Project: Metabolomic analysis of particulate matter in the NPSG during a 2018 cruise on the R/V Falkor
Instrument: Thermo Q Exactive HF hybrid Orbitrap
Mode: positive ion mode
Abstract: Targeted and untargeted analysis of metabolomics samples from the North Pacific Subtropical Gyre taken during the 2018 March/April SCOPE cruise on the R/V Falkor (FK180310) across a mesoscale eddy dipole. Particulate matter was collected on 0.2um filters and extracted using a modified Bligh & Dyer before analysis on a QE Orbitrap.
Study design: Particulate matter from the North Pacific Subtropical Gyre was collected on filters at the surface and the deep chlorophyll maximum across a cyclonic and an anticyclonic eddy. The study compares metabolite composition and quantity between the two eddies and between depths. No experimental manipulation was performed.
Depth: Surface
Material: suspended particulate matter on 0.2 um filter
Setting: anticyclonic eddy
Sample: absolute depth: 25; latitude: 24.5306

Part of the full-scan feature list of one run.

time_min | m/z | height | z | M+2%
0.04 | 89.035 | 1.0e5 | - | -
0.04 | 71.025 | 7.9e4 | - | -
0.06 | 71.061 | 3.8e4 | - | -
0.11 | 227.340 | 3.3e5 | - | -
0.11 | 115.051 | 2.8e5 | - | -
0.11 | 82.053 | 2.7e5 | - | -
0.12 | 89.072 | 2.9e5 | - | -
0.14 | 138.066 | 2.8e5 | - | -
0.14 | 69.045 | 2.4e5 | - | -
0.15 | 128.082 | 3.6e5 | - | -
0.15 | 127.087 | 3.4e5 | - | -
0.15 | 717.332 | 3.3e5 | 2 | -
0.15 | 862.814 | 3.2e5 | - | -
0.15 | 168.113 | 3.1e5 | - | -
0.15 | 193.108 | 3.0e5 | - | -
0.15 | 226.905 | 2.9e5 | - | -
0.15 | 166.098 | 2.9e5 | - | -
0.15 | 294.873 | 2.8e5 | - | -
0.15 | 675.341 | 2.4e5 | - | -
0.15 | 139.087 | 2.4e5 | - | -
0.15 | 123.092 | 2.3e5 | - | -
0.15 | 131.082 | 1.9e5 | - | -
0.15 | 102.067 | 1.4e5 | - | -
0.17 | 102.092 | 2.5e5 | - | -
0.17 | 227.341 | 1.0e5 | - | -
0.18 | 128.576 | 1.9e5 | - | -
0.21 | 227.937 | 1.6e5 | - | -
0.21 | 359.881 | 1.2e5 | - | -
0.21 | 288.217 | 7.8e4 | - | -
0.21 | 311.184 | 7.5e4 | - | -
0.21 | 115.095 | 7.1e4 | - | -
0.23 | 294.191 | 3.2e5 | - | -
0.23 | 228.934 | 2.0e5 | - | -
0.23 | 150.091 | 1.3e5 | - | -
0.23 | 209.973 | 1.1e5 | - | -
0.23 | 266.223 | 8.5e4 | - | -
0.23 | 286.165 | 8.1e4 | - | -
0.24 | 116.127 | 9.3e4 | - | -
0.26 | 204.913 | 1.4e5 | - | -
0.26 | 147.102 | 1.4e5 | - | -
0.26 | 339.264 | 8.1e4 | - | -
0.26 | 309.131 | 7.8e4 | - | -
0.26 | 290.853 | 7.0e4 | - | -
0.26 | 167.154 | 6.9e4 | - | -
0.26 | 313.126 | 6.6e4 | - | -
0.27 | 276.181 | 3.6e5 | - | -
0.27 | 376.233 | 2.3e5 | - | -
0.27 | 390.249 | 2.2e5 | - | -
0.27 | 318.228 | 2.0e5 | - | -
0.27 | 392.265 | 2.0e5 | - | -
0.27 | 406.244 | 1.7e5 | - | -
0.27 | 272.186 | 1.3e5 | - | -
0.27 | 749.802 | 1.1e5 | - | -
0.27 | 360.202 | 9.1e4 | - | -
0.27 | 398.886 | 8.4e4 | - | -
0.27 | 464.286 | 8.4e4 | - | -
0.27 | 362.254 | 7.7e4 | - | -
0.27 | 404.228 | 7.2e4 | - | -
0.27 | 101.080 | 7.1e4 | - | -
0.27 | 586.821 | 5.8e4 | - | -
0.29 | 274.201 | 1.8e5 | - | -
0.29 | 360.238 | 1.5e5 | - | -
0.29 | 108.081 | 1.3e5 | - | -
0.29 | 357.967 | 1.2e5 | - | -
0.29 | 336.238 | 1.2e5 | - | -
0.29 | 344.207 | 1.0e5 | - | -
0.29 | 400.992 | 8.1e4 | - | -
0.29 | 156.102 | 8.1e4 | - | -
0.30 | 422.275 | 1.2e5 | - | -
0.32 | 420.259 | 1.8e5 | - | -
0.32 | 157.170 | 8.3e4 | - | -
0.32 | 478.301 | 6.0e4 | - | -
0.33 | 290.196 | 3.6e5 | - | -
0.33 | 304.175 | 2.7e5 | - | -
0.33 | 316.212 | 2.6e5 | - | -
0.33 | 332.207 | 2.3e5 | - | -
0.33 | 260.186 | 1.7e5 | - | -
0.33 | 398.994 | 1.6e5 | - | -
0.33 | 341.157 | 1.4e5 | - | -
0.33 | 366.249 | 1.4e5 | - | -
0.33 | 153.074 | 1.1e5 | - | -
0.33 | 60.065 | 7.5e4 | - | -
0.33 | 593.832 | 7.3e4 | - | -
0.33 | 539.848 | 6.7e4 | - | -
0.35 | 334.223 | 3.5e5 | - | -
0.35 | 348.238 | 2.9e5 | - | -
0.35 | 448.291 | 1.1e5 | - | -
0.35 | 292.015 | 9.6e4 | - | -
0.35 | 434.275 | 8.3e4 | - | -
0.35 | 128.876 | 7.9e4 | - | -
0.36 | 169.980 | 3.5e5 | - | -
0.36 | 374.254 | 1.2e5 | - | -
0.36 | 402.249 | 1.0e5 | - | -
0.36 | 406.280 | 1.0e5 | - | -
0.36 | 388.269 | 9.3e4 | - | -
0.36 | 82.946 | 7.1e4 | - | -
0.36 | 135.080 | 6.9e4 | - | -
0.36 | 198.149 | 5.8e4 | - | -
0.39 | 308.207 | 1.9e5 | - | -
0.39 | 330.191 | 1.3e5 | - | -
0.39 | 129.031 | 1.3e5 | - | -
0.39 | 330.228 | 1.2e5 | - | -
0.39 | 388.233 | 1.1e5 | - | -
0.39 | 369.189 | 1.1e5 | - | -
0.41 | 297.050 | 3.3e5 | - | -
0.41 | 149.014 | 1.8e5 | - | -
0.41 | 295.152 | 1.2e5 | - | -
0.41 | 365.236 | 1.1e5 | - | -
0.41 | 278.196 | 9.9e4 | - | -
0.41 | 353.236 | 9.2e4 | - | -
0.42 | 293.909 | 1.9e5 | - | -
0.42 | 332.901 | 1.1e5 | - | -
0.42 | 117.103 | 9.3e4 | - | -
0.42 | 258.134 | 7.6e4 | - | -
0.42 | 367.173 | 6.2e4 | - | -
0.42 | 224.128 | 6.0e4 | - | -
0.44 | 106.972 | 1.6e5 | - | -
0.45 | 404.264 | 1.7e5 | - | -
0.45 | 251.127 | 9.7e4 | - | -
0.45 | 399.199 | 9.2e4 | - | -
0.45 | 384.978 | 7.7e4 | - | -
0.45 | 363.221 | 6.7e4 | - | -
0.47 | 184.170 | 2.1e5 | - | -
0.47 | 116.071 | 8.7e4 | - | -
0.47 | 95.050 | 8.7e4 | - | -
0.47 | 864.784 | 7.3e4 | - | -
0.47 | 227.338 | 6.9e4 | - | -
0.47 | 185.154 | 6.2e4 | - | -
0.47 | 112.087 | 5.4e4 | - | -
0.48 | 252.916 | 8.2e4 | - | -
0.48 | 358.222 | 7.6e4 | - | -
0.48 | 73.532 | 7.5e4 | - | -
0.48 | 181.086 | 7.4e4 | - | -
0.48 | 466.301 | 7.3e4 | - | -
0.48 | 306.228 | 7.0e4 | - | -
0.48 | 488.869 | 7.0e4 | - | -
0.48 | 382.083 | 5.7e4 | - | -
0.50 | 225.123 | 7.3e4 | - | -
0.50 | 323.147 | 6.8e4 | - | -
0.51 | 408.259 | 3.0e5 | - | -
0.51 | 104.009 | 1.8e5 | - | -
0.51 | 334.944 | 1.4e5 | - | -
0.51 | 400.916 | 9.5e4 | - | -
0.51 | 166.098 | 9.2e4 | - | -
0.51 | 354.099 | 6.4e4 | - | -
0.51 | 359.965 | 6.3e4 | - | -
0.53 | 288.181 | 2.0e5 | - | -
0.53 | 406.280 | 9.0e4 | - | -
0.53 | 151.012 | 8.0e4 | - | -
0.56 | 133.101 | 6.7e4 | - | -
0.57 | 320.207 | 3.6e5 | - | -
0.57 | 410.275 | 1.2e5 | - | -
0.57 | 350.254 | 8.8e4 | - | -
0.57 | 300.217 | 7.5e4 | - | -
0.57 | 335.226 | 7.1e4 | - | -
0.57 | 60.064 | 7.0e4 | - | -
0.57 | 216.160 | 6.9e4 | - | -
0.59 | 346.222 | 2.9e5 | - | -
0.59 | 438.270 | 9.9e4 | - | -
0.59 | 400.992 | 8.0e4 | - | -
0.59 | 198.149 | 7.1e4 | - | -
0.59 | 408.223 | 5.9e4 | - | -
0.60 | 286.165 | 9.1e4 | - | -
0.60 | 388.233 | 8.7e4 | - | -
0.60 | 353.236 | 7.7e4 | - | -
0.60 | 129.031 | 7.5e4 | - | -
0.60 | 372.238 | 6.1e4 | - | -
0.60 | 484.898 | 5.8e4 | - | -
0.62 | 129.333 | 1.5e5 | - | -
0.63 | 378.249 | 1.6e5 | - | -
0.63 | 166.144 | 1.0e5 | - | -
0.63 | 270.885 | 6.6e4 | - | -
0.63 | 367.173 | 6.2e4 | - | -
0.65 | 381.188 | 6.1e4 | - | -
0.66 | 301.164 | 8.4e4 | - | -
0.66 | 357.152 | 7.0e4 | - | -
0.68 | 295.115 | 5.6e4 | - | -
0.70 | 480.857 | 5.7e4 | - | -
0.71 | 304.212 | 1.6e5 | - | -
0.71 | 450.270 | 7.6e4 | - | -
0.71 | 262.201 | 7.0e4 | - | -
0.71 | 390.212 | 6.9e4 | - | -
0.71 | 128.846 | 6.4e4 | - | -
0.71 | 226.180 | 6.2e4 | - | -
0.71 | 103.956 | 5.4e4 | - | -
0.73 | 383.400 | 9.1e4 | - | -
0.73 | 313.126 | 6.8e4 | - | -
0.73 | 280.263 | 6.8e4 | - | -
0.73 | 319.195 | 6.1e4 | - | -
0.74 | 292.212 | 1.4e5 | - | -
0.74 | 325.163 | 1.0e5 | - | -
0.74 | 307.194 | 7.0e4 | - | -
0.74 | 354.099 | 5.9e4 | - | -
0.76 | 327.142 | 1.2e5 | - | -
0.76 | 191.029 | 7.6e4 | - | -
0.76 | 432.259 | 6.6e4 | - | -
0.76 | 309.168 | 5.5e4 | - | -
0.76 | 216.160 | 5.1e4 | - | -
0.77 | 335.978 | 8.0e4 | - | -
0.77 | 410.238 | 6.4e4 | - | -
